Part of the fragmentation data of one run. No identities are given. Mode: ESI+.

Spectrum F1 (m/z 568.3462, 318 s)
BIG PEAKS, 40-100%: 104.1082	132.1025	306.1512	361.2066	442.2417. MID-SIZE PEAKS, 10-40%: 133.1023	176.0910	259.1239	277.1424	307.1510	332.1637	333.1655	373.2171	390.2198	391.2132	431.1953	437.0002	437.0710	438.8410	444.3529	445.2637	482.2784.

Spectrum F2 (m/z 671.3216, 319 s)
BIG PEAKS, 40-100%: 671.3222. MID-SIZE PEAKS, 10-40%: 135.0070	171.0969	214.0837	223.0303	283.1445	319.0922	329.1310	331.2320	337.0927	349.1021	375.0106	398.1648	402.8844	451.2551	493.2735	494.2287	503.2865	509.2644	519.1564	522.5901	655.8350.

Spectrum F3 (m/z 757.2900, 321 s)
BIG PEAKS, 40-100%: 455.1075. MID-SIZE PEAKS, 10-40%: 183.1112	197.1646	293.0531	307.0846	316.9627	321.0516	324.0635	339.0679	349.0797	395.2078	435.2170	437.4119	456.1035	457.1099	468.3021	491.2600	509.2329	535.2201	567.2531	711.3016	712.2946.

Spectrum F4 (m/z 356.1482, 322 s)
BIG PEAKS, 40-100%: 156.0347	228.0538	275.1200	293.0551	356.1487. MID-SIZE PEAKS, 10-40%: 98.9758	130.9991	147.0303	149.0172	158.9956	161.0168	161.0724	191.0280	194.0939	219.0146	219.0542	233.0309	237.0639	261.0311	311.0668	313.1483	321.0468.

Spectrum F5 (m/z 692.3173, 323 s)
BIG PEAKS, 40-100%: 258.1955	309.1598	317.2143	355.2417	406.2346	447.3192	469.0128	493.2910	504.8463	513.8599	518.2225	518.2859	539.7711	572.2169	600.2686	602.0593	622.2913	635.1906	638.7970	651.0933	674.2175	689.2584.

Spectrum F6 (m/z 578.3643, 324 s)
BIG PEAKS, 40-100%: 104.1074	184.0698	560.3553	578.3703. MID-SIZE PEAKS, 10-40%: 105.1062	116.0778	132.1024	152.0417	231.0604	253.0504	259.1236	331.1123	354.9116	358.3354	365.1713	381.1476	382.1312	399.2613	430.8188	441.7804	561.3535	575.2867.

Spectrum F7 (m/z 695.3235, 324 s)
BIG PEAKS, 40-100%: 695.3210. MID-SIZE PEAKS, 10-40%: 101.0571	233.0339	237.1134	281.1320	318.8823	352.0530	356.1424	365.1903	382.1351	421.2357	422.4497	438.2612	465.0645	469.9830	515.9009	516.8099	572.4072	583.3098	627.4150	690.5356	692.4196.

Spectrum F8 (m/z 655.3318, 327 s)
BIG PEAKS, 40-100%: 145.0481	161.1316	215.1752	331.2295	333.2415. MID-SIZE PEAKS, 10-40%: 103.0393	107.0894	109.0997	115.0388	117.0673	127.0371	133.1009	143.0834	147.1166	149.1304	159.1150	163.0578	173.1303	175.1487	241.1894	334.2473	477.2798.

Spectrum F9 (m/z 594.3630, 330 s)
BIG PEAKS, 40-100%: 132.1018	346.1856	468.2579. MID-SIZE PEAKS, 10-40%: 104.1067	176.0929	179.1393	306.1531	307.1560	347.1923	386.2141	387.2209	406.3015	469.2632	508.2923. SMALL PEAKS, 0-10%: 133.1089	250.1316	294.1509	388.2296	417.2346	470.2593	576.3559	594.3663.

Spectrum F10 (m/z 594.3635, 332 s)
BIG PEAKS, 40-100%: 468.2591. MID-SIZE PEAKS, 10-40%: 104.1080	132.1017	306.1555	346.1847	469.2639. SMALL PEAKS, 0-10%: 133.1049	176.0907	234.1350	307.1552	321.8780	332.2612	347.1890	384.2617	386.2109	387.2280	428.2266	470.2638	504.3020	576.3568	592.3154	594.3652.

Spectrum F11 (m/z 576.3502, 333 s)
BIG PEAKS, 40-100%: 184.0734	576.3548. MID-SIZE PEAKS, 10-40%: 104.1068	125.0086	129.0526	132.1046	195.1131	209.1246	230.1960	237.1073	238.0398	267.2074	281.1053	284.1197	295.1401	304.9193	334.9547	412.8839	429.1021	434.9055	440.0837	448.1150.

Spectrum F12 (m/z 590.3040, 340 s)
BIG PEAKS, 40-100%: 184.0736. MID-SIZE PEAKS, 10-40%: 104.1062	107.0905	149.1502	159.1160	163.1451	173.0184	173.1329	185.0767	189.1262	191.1418	217.1524	243.1672	313.2524	331.2810	345.0348	387.2878	389.3230	400.2969	403.2836	404.2836	588.3741.

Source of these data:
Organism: Acropora yongei
Instrument: maXis
Study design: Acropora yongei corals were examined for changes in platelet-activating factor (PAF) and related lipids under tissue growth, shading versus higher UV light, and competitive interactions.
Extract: 70% methanol
Method: C18 UPLC, positive ESI, maXis Q-TOF
Material: coral tissue extract
Project: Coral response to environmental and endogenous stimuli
